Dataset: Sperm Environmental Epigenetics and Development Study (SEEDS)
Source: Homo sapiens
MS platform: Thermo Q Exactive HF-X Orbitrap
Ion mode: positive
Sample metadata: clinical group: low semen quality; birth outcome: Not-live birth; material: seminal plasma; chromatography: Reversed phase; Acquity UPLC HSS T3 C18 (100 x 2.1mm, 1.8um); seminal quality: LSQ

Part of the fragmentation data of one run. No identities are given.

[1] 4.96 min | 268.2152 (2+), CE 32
58.0652 : 7; 81.0700 : 30; 84.0811 : 10; 98.0964 : 6; 99.0807 : 24; 107.0107 : 5; 112.1124 : 22; 129.1384 : 7; 201.6598 : 9; 209.0786 : 100; 210.0822 : 9; 210.1733 : 7; 211.1820 : 4; 250.6981 : 4; 251.7036 : 4; 259.2103 : 5; 259.7049 : 6; 260.2137 : 6; 260.7092 : 6; 268.2162 : 14; 291.2076 : 4; 419.3352 : 5

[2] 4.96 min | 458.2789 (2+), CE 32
72.0808 : 8; 84.0447 : 9; 84.0808 : 46; 86.0966 : 86; 110.0712 : 15; 112.1120 : 7; 129.1022 : 60; 130.0867 : 10; 136.0750 : 7; 185.1659 : 7; 186.1232 : 6; 204.1333 : 33; 215.1387 : 24; 240.1349 : 7; 243.1339 : 13; 315.1654 : 13; 333.1827 : 9; 432.2429 : 10; 454.2519 : 6; 458.2802 : 100; 545.3200 : 9; 673.4193 : 20

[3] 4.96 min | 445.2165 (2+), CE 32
69.0963 : 11; 72.0808 : 100; 84.0448 : 48; 84.0810 : 28; 86.0969 : 15; 92.7722 : 11; 101.0715 : 17; 102.0551 : 18; 110.0721 : 13; 118.0868 : 16; 129.1025 : 73; 181.0612 : 17; 226.1200 : 13; 240.1331 : 19; 337.1493 : 19; 355.1624 : 58; 361.2085 : 25; 372.1888 : 16; 431.0703 : 13; 471.2589 : 20; 472.2505 : 19; 754.3406 : 15

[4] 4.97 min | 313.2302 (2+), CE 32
58.0658 : 4; 84.0815 : 7; 91.0542 : 20; 112.1127 : 7; 149.0233 : 10; 182.0817 : 3; 225.0194 : 5; 243.0303 : 3; 257.0082 : 5; 275.0177 : 3; 281.0514 : 20; 283.0327 : 8; 285.1151 : 6; 295.7133 : 4; 297.0491 : 9; 299.0621 : 100; 299.1410 : 3; 300.0625 : 10; 303.1218 : 12; 304.2245 : 2; 304.7204 : 5; 331.0627 : 3

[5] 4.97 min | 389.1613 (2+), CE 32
84.0444 : 70; 86.0968 : 45; 102.0561 : 15; 104.0529 : 13; 106.0503 : 10; 129.0659 : 61; 129.1019 : 12; 132.1021 : 100; 150.0580 : 63; 159.0925 : 14; 167.0818 : 14; 195.0768 : 31; 212.1012 : 17; 213.0877 : 27; 231.0973 : 22; 240.0963 : 55; 241.0820 : 51; 243.1347 : 15; 259.0920 : 23; 261.0915 : 12; 296.4921 : 10; 354.1686 : 10

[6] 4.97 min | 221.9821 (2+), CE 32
72.9377 : 28; 84.0811 : 55; 104.1072 : 33; 112.1125 : 100; 126.6258 : 27; 129.1390 : 54; 161.9621 : 79; 179.9724 : 46; 207.9693 : 43; 302.7820 : 62; 313.3107 : 35

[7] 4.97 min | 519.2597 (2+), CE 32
72.0806 : 34; 74.0602 : 11; 84.0444 : 77; 84.0812 : 60; 86.0965 : 100; 87.0549 : 14; 87.0996 : 11; 101.0705 : 24; 102.0551 : 22; 110.0715 : 95; 129.1027 : 46; 130.0495 : 16; 147.0775 : 14; 148.6144 : 11; 195.0825 : 14; 197.1026 : 12; 273.1192 : 41; 274.1217 : 20; 302.7901 : 12; 503.0074 : 11; 553.7689 : 13; 586.5920 : 31

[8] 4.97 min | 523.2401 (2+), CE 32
84.0445 : 47; 84.0809 : 63; 86.0961 : 55; 101.0712 : 30; 110.0717 : 91; 112.1146 : 12; 120.0814 : 41; 129.1030 : 93; 136.0756 : 12; 145.0621 : 13; 186.0857 : 12; 240.1370 : 12; 273.1176 : 91; 323.1826 : 15; 434.2446 : 13; 477.7545 : 16; 523.2473 : 100; 526.2788 : 28; 581.2877 : 15; 581.6155 : 22; 599.8087 : 12; 779.3613 : 13

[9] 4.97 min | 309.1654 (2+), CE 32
52.4303 : 40; 55.2265 : 40; 70.0649 : 93; 84.0814 : 75; 111.2000 : 42; 115.7418 : 41; 130.0868 : 57; 151.4258 : 44; 173.0925 : 71; 202.8795 : 42; 208.8827 : 73; 210.4510 : 39; 218.8683 : 100; 262.8950 : 62; 270.1441 : 52; 294.9220 : 40; 349.1815 : 43; 378.5115 : 43

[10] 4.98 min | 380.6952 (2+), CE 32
57.5797 : 12; 58.4770 : 12; 70.0291 : 18; 72.0808 : 100; 73.6565 : 13; 84.0446 : 15; 101.0712 : 19; 129.1014 : 61; 130.0660 : 27; 226.1185 : 25; 239.1481 : 17; 240.1333 : 19; 268.2253 : 13; 302.7849 : 15; 331.0693 : 18; 349.0732 : 35; 472.2553 : 15

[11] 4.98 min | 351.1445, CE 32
333.1336 : 4; 351.1445 : 100

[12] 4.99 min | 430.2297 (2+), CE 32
70.0654 : 5; 72.0809 : 100; 102.0555 : 4; 112.0875 : 5; 115.0870 : 3; 171.1493 : 77; 172.1529 : 4; 183.1122 : 8; 199.1444 : 30; 201.1238 : 10; 229.1180 : 6; 239.1503 : 5; 241.1314 : 4; 385.2181 : 4; 416.1794 : 6; 433.2021 : 4; 532.2736 : 21; 533.2793 : 4; 643.3049 : 4; 661.3155 : 45; 662.3226 : 10; 760.3776 : 7

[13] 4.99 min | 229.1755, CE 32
70.0654 : 7; 86.0965 : 45; 116.0708 : 100

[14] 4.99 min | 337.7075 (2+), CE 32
72.0812 : 61; 74.0602 : 71; 84.0445 : 36; 84.0809 : 45; 102.0552 : 20; 129.1026 : 53; 130.0863 : 34; 140.0708 : 31; 147.1130 : 70; 168.0664 : 19; 171.1503 : 31; 185.0927 : 19; 199.1449 : 37; 201.1243 : 19; 203.1027 : 100; 213.0251 : 25; 231.0981 : 66; 246.1805 : 54; 337.7071 : 25; 345.2486 : 20; 444.3187 : 80; 573.3613 : 14

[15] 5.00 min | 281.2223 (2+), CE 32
73.0469 : 3; 84.0809 : 4; 112.1121 : 4; 136.0620 : 10; 162.0407 : 8; 265.0196 : 6; 267.0002 : 4; 272.7090 : 6; 281.2228 : 11; 283.0294 : 14; 298.9830 : 2; 299.0616 : 100; 300.0618 : 9

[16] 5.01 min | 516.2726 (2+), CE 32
72.0809 : 26; 84.0446 : 38; 84.0809 : 38; 86.0965 : 35; 101.0711 : 23; 102.0552 : 23; 110.0715 : 42; 129.1023 : 80; 140.0701 : 32; 147.0762 : 26; 159.1128 : 50; 187.1452 : 31; 203.1030 : 100; 226.1194 : 32; 231.0974 : 92; 243.1413 : 22; 275.1707 : 21; 360.1404 : 41; 460.2529 : 38; 555.5841 : 42; 559.3212 : 30; 801.4471 : 23

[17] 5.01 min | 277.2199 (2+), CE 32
58.0654 : 11; 84.0807 : 22; 112.1122 : 66; 128.1132 : 15; 129.1387 : 100; 188.0713 : 7; 203.2232 : 75; 203.2629 : 7; 204.2265 : 6; 217.1206 : 6; 218.8693 : 13; 231.1095 : 23; 235.1687 : 9; 241.6913 : 11; 250.6968 : 12; 251.1959 : 8; 259.2084 : 19; 259.7037 : 14; 268.2149 : 27; 268.7160 : 9; 297.1848 : 13; 315.1929 : 20

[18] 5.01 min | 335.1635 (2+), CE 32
70.0653 : 35; 72.0445 : 18; 74.0602 : 35; 86.0966 : 15; 110.0714 : 100; 118.0501 : 32; 159.0469 : 12; 160.0613 : 16; 187.0725 : 17; 187.1087 : 77; 205.0822 : 32; 234.1237 : 14; 251.1492 : 43; 261.0617 : 53; 279.0747 : 15; 300.1574 : 19; 306.1564 : 18; 320.1691 : 13; 324.1671 : 37; 326.1555 : 12; 338.1835 : 22; 437.2423 : 18

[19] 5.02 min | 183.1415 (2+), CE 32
69.0338 : 35; 70.0652 : 32; 72.9375 : 27; 88.9687 : 35; 90.9485 : 25; 104.9634 : 77; 105.0336 : 24; 105.9354 : 33; 106.9348 : 27; 129.0542 : 26; 132.9031 : 23; 132.9586 : 92; 136.9522 : 24; 137.0789 : 19; 149.9611 : 23; 150.9666 : 100; 165.1029 : 100; 166.0527 : 50; 168.9741 : 28; 169.8933 : 19; 175.0541 : 25; 186.9381 : 22

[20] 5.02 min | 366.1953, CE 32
70.0649 : 95; 72.0809 : 84; 84.0809 : 100; 88.8988 : 44; 110.0713 : 53; 112.1121 : 58; 215.9321 : 43; 276.1623 : 50; 299.9667 : 48; 302.7848 : 50

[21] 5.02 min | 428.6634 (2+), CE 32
70.0647 : 56; 110.0717 : 100; 130.0659 : 66; 151.6062 : 61; 208.2395 : 49; 215.7919 : 76; 302.7789 : 59; 622.0073 : 57; 712.1942 : 53

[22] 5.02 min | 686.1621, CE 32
84.0441 : 64; 84.0807 : 95; 110.0706 : 73; 129.1021 : 100

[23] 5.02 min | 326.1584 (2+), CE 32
59.2436 : 10; 60.0443 : 12; 70.0653 : 55; 83.0623 : 9; 86.0965 : 20; 98.9839 : 15; 110.0713 : 100; 112.1133 : 12; 125.0717 : 18; 143.0840 : 10; 187.0735 : 18; 187.1062 : 79; 213.1234 : 13; 251.1514 : 32; 295.1557 : 11; 306.1609 : 13

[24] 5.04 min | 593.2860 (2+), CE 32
84.0446 : 38; 84.0809 : 39; 86.0965 : 45; 101.0710 : 11; 110.0715 : 100; 111.0743 : 9; 129.1023 : 40; 195.0785 : 11; 225.0985 : 10; 253.0929 : 8; 421.7181 : 9; 479.2274 : 12; 536.7469 : 12; 554.2814 : 9; 584.2874 : 10; 589.9993 : 8; 590.3159 : 9; 593.2869 : 85; 702.8205 : 11; 703.0740 : 8; 722.3598 : 12; 722.6897 : 8

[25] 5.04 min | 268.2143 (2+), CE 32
58.0653 : 2; 81.0703 : 5; 84.0806 : 5; 98.0959 : 2; 99.0803 : 3; 107.0107 : 4; 112.1122 : 8; 129.1387 : 4; 201.6585 : 2; 209.0785 : 100; 210.0810 : 2; 250.6957 : 2; 259.2081 : 3; 259.7027 : 7; 260.2035 : 2; 268.2152 : 10

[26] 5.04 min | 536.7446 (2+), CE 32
84.0442 : 10; 84.0808 : 21; 86.0960 : 12; 110.0714 : 72; 112.1125 : 18; 129.1018 : 10; 129.1373 : 14; 253.0907 : 12; 368.1230 : 8; 409.3047 : 14; 421.7194 : 19; 422.2183 : 7; 462.2448 : 9; 463.6891 : 6; 472.6994 : 8; 479.2365 : 9; 527.7465 : 15; 528.2449 : 12; 536.7437 : 100; 577.2700 : 9; 590.3406 : 8; 705.3644 : 13

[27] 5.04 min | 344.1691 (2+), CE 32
70.0657 : 31; 72.0817 : 19; 82.0656 : 18; 84.0446 : 48; 98.0969 : 100; 102.0553 : 43; 110.0607 : 45; 112.0874 : 27; 128.0711 : 39; 130.0510 : 19; 148.0609 : 25; 181.1333 : 23; 209.1282 : 69; 227.1391 : 85; 239.1512 : 17; 255.1423 : 17; 261.6404 : 16; 270.6430 : 23; 279.6473 : 19; 297.8758 : 20; 433.2051 : 94; 522.2722 : 19

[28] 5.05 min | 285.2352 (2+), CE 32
58.0656 : 41; 62.2986 : 32; 84.0809 : 44; 99.2264 : 35; 112.1127 : 72; 142.1221 : 41; 251.7078 : 39; 260.2192 : 39; 268.9806 : 56; 269.2239 : 93; 269.7252 : 43; 285.2362 : 100; 287.0103 : 81; 303.1248 : 57; 376.0712 : 31; 453.9033 : 31

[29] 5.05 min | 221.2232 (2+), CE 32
72.9371 : 29; 84.0809 : 44; 84.9595 : 81; 85.0759 : 48; 90.9764 : 56; 104.1071 : 61; 112.1121 : 100; 129.1393 : 90; 161.0128 : 64; 161.9624 : 31; 179.0248 : 38; 302.7951 : 39

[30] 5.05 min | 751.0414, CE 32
56.3945 : 73; 110.0713 : 100; 130.4566 : 64; 156.2517 : 68; 558.9736 : 81

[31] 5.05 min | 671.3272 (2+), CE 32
96.0440 : 17; 101.0707 : 12; 110.0715 : 77; 126.0544 : 31; 129.1026 : 61; 138.0553 : 100; 144.0663 : 21; 168.0646 : 38; 186.0778 : 29; 201.1247 : 19; 204.0862 : 35; 229.1188 : 10; 274.0908 : 17; 366.1362 : 15; 634.3044 : 19; 715.3326 : 20; 778.0947 : 10; 778.3961 : 9; 845.7753 : 23; 846.1111 : 22; 899.7717 : 11; 1166.6169 : 16

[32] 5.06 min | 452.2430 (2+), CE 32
72.0808 : 19; 74.0601 : 36; 84.0446 : 24; 84.0809 : 20; 86.0963 : 17; 102.0550 : 18; 129.1025 : 47; 140.0706 : 32; 147.1129 : 15; 168.0656 : 22; 185.0916 : 17; 203.1027 : 100; 215.1387 : 16; 226.1190 : 14; 231.0976 : 75; 243.1348 : 15; 261.1555 : 25; 332.1937 : 29; 360.1381 : 14; 431.2592 : 20; 544.3447 : 17; 673.3873 : 43

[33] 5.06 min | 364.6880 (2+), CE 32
70.0289 : 3; 70.0652 : 100; 86.0968 : 5; 87.0553 : 16; 88.0393 : 12; 112.0871 : 4; 229.1550 : 21; 250.6141 : 3; 268.1176 : 3; 290.6285 : 5; 341.6808 : 4; 352.1250 : 3; 369.1486 : 3; 386.1776 : 8; 441.1845 : 4; 455.1986 : 3; 466.1696 : 5; 472.2240 : 4; 483.1965 : 10; 499.2976 : 4; 500.2204 : 25; 501.2159 : 6

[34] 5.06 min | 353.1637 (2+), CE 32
56.0501 : 26; 72.0810 : 28; 74.0602 : 100; 84.0446 : 52; 90.0551 : 47; 110.0715 : 97; 136.0767 : 15; 166.0615 : 18; 187.0664 : 12; 205.0837 : 22; 209.1407 : 25; 237.1267 : 46; 284.1008 : 23; 301.1298 : 79; 308.6399 : 26; 309.1429 : 12; 384.1672 : 18; 400.2008 : 26; 402.1783 : 28; 512.8234 : 10; 515.2238 : 20; 616.2882 : 13

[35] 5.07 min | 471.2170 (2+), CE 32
69.0446 : 10; 70.0653 : 37; 84.0446 : 17; 84.0809 : 36; 86.0966 : 100; 99.0549 : 12; 110.0715 : 74; 117.0661 : 16; 129.1026 : 25; 130.0509 : 18; 145.0603 : 9; 147.0768 : 21; 173.1278 : 13; 209.1018 : 13; 240.1346 : 12; 266.1259 : 11; 348.1771 : 20; 462.2021 : 10; 468.7471 : 33; 469.2482 : 16; 471.2148 : 49; 695.3433 : 10

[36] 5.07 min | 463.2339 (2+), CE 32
70.0647 : 7; 72.0809 : 5; 74.0599 : 15; 84.0439 : 8; 84.0805 : 18; 86.0967 : 7; 102.0551 : 5; 110.0714 : 13; 129.1025 : 15; 130.0860 : 7; 140.0710 : 7; 168.0671 : 5; 185.0919 : 5; 203.1023 : 24; 213.0868 : 6; 231.0984 : 10; 302.7943 : 7; 354.1607 : 5; 454.7274 : 8; 463.2337 : 100; 567.2800 : 9; 695.3699 : 10

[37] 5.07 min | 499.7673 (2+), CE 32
70.0652 : 26; 84.0444 : 5; 84.0805 : 13; 86.0964 : 18; 110.0714 : 8; 112.0873 : 7; 116.0707 : 100; 129.1022 : 27; 145.0973 : 8; 186.0868 : 7; 229.1546 : 12; 240.1359 : 9; 386.1780 : 19; 428.2422 : 14; 433.7220 : 6; 442.2344 : 11; 472.2272 : 12; 499.7679 : 35; 585.2924 : 6; 770.3695 : 5; 883.4644 : 16; 884.4713 : 7

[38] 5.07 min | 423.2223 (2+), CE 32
59.9219 : 12; 63.6547 : 14; 70.0647 : 21; 72.0809 : 100; 84.0445 : 14; 84.0807 : 18; 129.0652 : 21; 129.1024 : 14; 136.0748 : 13; 171.1513 : 78; 199.1429 : 23; 201.1252 : 17; 242.1022 : 14; 532.2738 : 24; 647.2927 : 47

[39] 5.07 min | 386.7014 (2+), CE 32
70.0655 : 9; 72.0810 : 7; 84.0444 : 12; 84.0812 : 9; 86.0965 : 17; 102.0552 : 13; 110.0723 : 8; 112.0867 : 6; 112.1118 : 26; 114.0562 : 6; 129.1030 : 7; 130.0510 : 5; 133.0608 : 9; 148.0615 : 7; 209.1303 : 13; 227.1394 : 100; 255.1357 : 34; 287.1832 : 6; 308.1665 : 26; 364.7081 : 47; 365.2125 : 13; 377.6595 : 14

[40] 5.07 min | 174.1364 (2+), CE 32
80.9450 : 3; 81.9449 : 4; 84.9600 : 3; 98.9590 : 4; 100.9909 : 2; 116.9663 : 5; 117.9658 : 5; 130.9823 : 3; 131.9821 : 7; 142.0039 : 4; 145.9702 : 3; 145.9957 : 4; 146.9954 : 2; 157.9982 : 6; 159.0143 : 11; 159.9886 : 2; 160.0142 : 100; 161.0105 : 21; 177.9569 : 3

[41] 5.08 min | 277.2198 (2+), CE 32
70.0653 : 32; 72.9378 : 37; 84.0804 : 36; 84.9586 : 37; 112.1119 : 70; 124.9909 : 69; 129.1390 : 50; 143.0015 : 78; 185.1065 : 47; 190.8699 : 34; 203.2226 : 47; 205.0020 : 68; 208.8834 : 45; 218.8685 : 100; 231.1134 : 86; 231.9651 : 32; 235.1694 : 90; 248.9907 : 69; 262.9813 : 69; 263.0448 : 45; 267.0016 : 33; 268.2157 : 39

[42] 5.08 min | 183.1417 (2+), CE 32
69.0338 : 19; 72.9373 : 38; 88.9686 : 17; 104.9635 : 73; 105.0334 : 25; 105.9349 : 41; 106.9351 : 23; 111.0439 : 19; 112.1120 : 27; 122.9293 : 18; 124.0503 : 18; 126.0557 : 31; 132.9577 : 89; 137.0782 : 28; 144.9978 : 17; 149.9623 : 20; 150.9669 : 100; 165.0594 : 17; 166.0550 : 43; 168.9277 : 19; 168.9748 : 21; 169.8943 : 22

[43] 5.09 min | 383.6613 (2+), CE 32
70.0654 : 18; 72.0811 : 22; 80.8128 : 18; 110.0712 : 32; 113.9640 : 16; 178.0220 : 21; 252.0717 : 22; 254.1268 : 37; 269.0435 : 20; 302.7730 : 18; 309.1240 : 23; 318.1193 : 23; 327.1190 : 31; 364.1185 : 41; 374.6542 : 73; 375.1545 : 35; 383.6630 : 100

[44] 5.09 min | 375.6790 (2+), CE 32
70.0656 : 13; 81.5284 : 4; 84.0810 : 12; 86.0969 : 6; 101.5817 : 4; 112.1111 : 9; 129.1385 : 6; 202.0850 : 6; 319.1350 : 12; 345.7793 : 5; 354.2749 : 25; 375.6800 : 100; 499.2983 : 7

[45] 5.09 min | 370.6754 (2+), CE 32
58.5877 : 11; 72.0811 : 100; 84.0447 : 21; 86.0968 : 41; 110.0719 : 18; 112.1126 : 13; 125.3388 : 11; 129.1029 : 11; 166.0872 : 12; 185.1664 : 42; 188.0925 : 17; 206.1008 : 75; 216.0614 : 11; 228.0811 : 15; 242.3448 : 13; 292.1187 : 12; 310.1295 : 27; 355.1781 : 11; 370.6708 : 20; 512.2371 : 15; 528.1897 : 45; 641.2613 : 23

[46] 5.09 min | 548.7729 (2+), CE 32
84.0446 : 8; 86.0967 : 13; 88.0394 : 8; 110.0715 : 43; 127.0871 : 12; 141.1025 : 19; 156.0773 : 37; 169.0975 : 19; 186.1240 : 94; 187.1068 : 7; 214.1179 : 34; 215.1035 : 6; 442.2189 : 9; 532.2689 : 12; 540.2647 : 11; 540.7653 : 8; 548.7736 : 100; 669.3279 : 22; 670.3389 : 6; 784.3556 : 21; 883.4291 : 28; 884.4327 : 11

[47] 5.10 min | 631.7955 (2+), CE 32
101.0710 : 29; 105.0660 : 33; 110.0713 : 100; 129.0682 : 15; 129.1027 : 49; 133.0600 : 21; 138.0557 : 16; 147.0760 : 27; 181.0610 : 15; 195.0872 : 25; 201.1245 : 16; 216.0961 : 57; 244.0941 : 41; 539.2808 : 19; 584.5947 : 61; 584.9349 : 44; 585.2706 : 34; 823.8460 : 16; 876.3904 : 80; 876.8968 : 57; 877.3863 : 33; 877.9005 : 15

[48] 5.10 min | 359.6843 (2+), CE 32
72.0814 : 61; 84.0446 : 68; 86.0963 : 55; 101.9298 : 25; 102.0548 : 100; 130.0504 : 84; 148.0612 : 77; 185.1653 : 34; 302.8148 : 48

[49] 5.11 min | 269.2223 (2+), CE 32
58.0656 : 20; 81.0701 : 20; 84.0807 : 26; 98.0964 : 8; 99.0806 : 11; 112.1120 : 35; 120.2624 : 5; 129.1393 : 7; 210.0864 : 8; 214.1703 : 5; 223.1764 : 6; 242.6982 : 11; 251.2084 : 22; 251.7056 : 30; 259.7103 : 9; 260.2165 : 73; 260.7101 : 78; 261.2121 : 20; 269.2218 : 100; 391.2946 : 7; 409.3073 : 11; 421.3486 : 7

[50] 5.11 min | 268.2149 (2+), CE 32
58.0653 : 21; 81.0696 : 21; 84.0808 : 29; 98.0960 : 7; 99.0804 : 14; 112.1117 : 37; 129.1378 : 16; 201.6566 : 7; 209.0788 : 100; 209.6568 : 8; 210.1735 : 8; 213.1620 : 9; 218.1695 : 7; 241.6920 : 8; 250.2021 : 8; 250.6975 : 16; 253.8791 : 8; 259.2087 : 29; 259.7013 : 47; 260.2047 : 12; 268.2116 : 56; 407.2922 : 7

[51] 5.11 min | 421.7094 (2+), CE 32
70.0288 : 4; 70.0653 : 100; 87.0555 : 25; 88.0392 : 12; 98.0238 : 4; 129.0656 : 4; 184.0731 : 8; 212.0657 : 7; 229.0953 : 5; 229.1546 : 33; 240.0987 : 5; 396.1682 : 5; 398.7091 : 5; 399.2032 : 5; 404.6767 : 5; 413.1942 : 7; 421.7080 : 5; 500.2255 : 7; 580.2108 : 8; 597.2393 : 9; 614.2773 : 16; 615.2649 : 5

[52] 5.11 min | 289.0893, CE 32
70.0652 : 2; 84.0804 : 2; 90.0434 : 2; 90.9766 : 3; 112.1115 : 2; 116.0701 : 3; 214.9042 : 2; 215.9556 : 3; 231.0836 : 7; 242.9292 : 2; 243.0797 : 7; 249.0643 : 2; 289.0886 : 100

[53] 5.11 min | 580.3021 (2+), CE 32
84.0444 : 48; 84.0809 : 44; 86.0964 : 30; 101.0714 : 36; 102.0551 : 48; 110.0714 : 42; 129.1023 : 100; 130.0499 : 30; 147.0766 : 43; 195.0754 : 28; 212.1018 : 27; 226.1189 : 50; 230.1137 : 34; 259.0931 : 28; 275.1718 : 27; 460.2513 : 42; 471.1700 : 31; 557.7756 : 30; 559.3246 : 30; 571.2963 : 78; 571.7942 : 59; 580.2957 : 31

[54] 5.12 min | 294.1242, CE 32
86.0966 : 100; 87.0556 : 31; 174.9012 : 30; 192.9162 : 26; 199.2352 : 26; 236.8793 : 32; 248.9015 : 82; 261.9068 : 29; 279.9180 : 57

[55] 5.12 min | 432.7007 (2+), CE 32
70.0657 : 7; 72.0809 : 14; 84.0812 : 6; 86.0967 : 10; 87.0551 : 7; 110.0718 : 12; 159.0745 : 5; 164.7047 : 6; 201.1226 : 9; 274.3686 : 6; 376.1609 : 10; 432.7010 : 100; 502.2926 : 7

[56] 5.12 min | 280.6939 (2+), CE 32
72.0810 : 15; 84.9594 : 2; 120.0821 : 3; 208.8842 : 2; 236.8767 : 3; 238.9543 : 3; 248.9025 : 4; 248.9664 : 4; 249.1778 : 12; 249.6822 : 4; 265.0208 : 9; 266.9246 : 6; 266.9998 : 5; 272.1819 : 6; 272.7006 : 2; 280.6929 : 9; 283.0315 : 15; 298.9834 : 3; 299.0616 : 100; 302.7761 : 4; 334.2399 : 8; 489.3023 : 3

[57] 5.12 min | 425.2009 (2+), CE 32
60.0446 : 100; 70.0656 : 21; 74.0609 : 33; 84.0449 : 27; 84.0809 : 41; 86.0961 : 52; 102.0541 : 21; 105.0660 : 23; 110.0715 : 75; 120.0803 : 18; 121.7841 : 22; 129.1026 : 44; 147.7245 : 21; 154.7993 : 22; 160.9569 : 19; 171.0783 : 24; 203.0680 : 43; 227.3721 : 19; 417.2462 : 35; 419.2192 : 53; 419.5505 : 50; 546.2924 : 72

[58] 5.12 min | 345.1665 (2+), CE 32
51.8318 : 14; 57.3030 : 11; 70.0653 : 64; 88.0397 : 37; 100.3029 : 12; 110.0714 : 100; 130.0656 : 28; 131.0677 : 14; 159.0909 : 13; 180.8447 : 13; 187.1090 : 56; 188.0723 : 20; 253.0916 : 18; 254.0968 : 16; 283.5890 : 12; 292.1664 : 19; 313.1112 : 15; 321.6184 : 15; 322.1636 : 100; 322.6667 : 34; 575.4986 : 14

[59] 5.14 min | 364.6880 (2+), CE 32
70.0651 : 40; 84.0805 : 60; 112.1123 : 81; 116.0698 : 19; 127.1250 : 20; 129.1014 : 18; 129.1382 : 100; 173.1275 : 22; 183.7634 : 25; 201.1254 : 19; 227.2229 : 42; 239.2230 : 24; 329.2562 : 42; 336.9300 : 31; 347.2650 : 19; 712.2493 : 21

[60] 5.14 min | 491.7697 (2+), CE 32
70.0652 : 17; 84.0443 : 4; 84.0808 : 20; 86.0965 : 14; 116.0707 : 100; 117.0743 : 4; 129.1024 : 41; 186.0873 : 4; 195.1131 : 4; 222.1243 : 5; 229.1544 : 6; 240.1341 : 10; 411.7273 : 4; 420.2405 : 15; 420.7419 : 6; 425.7259 : 5; 434.2377 : 11; 434.7384 : 4; 491.7697 : 41; 754.3817 : 6; 867.4693 : 17; 868.4845 : 6
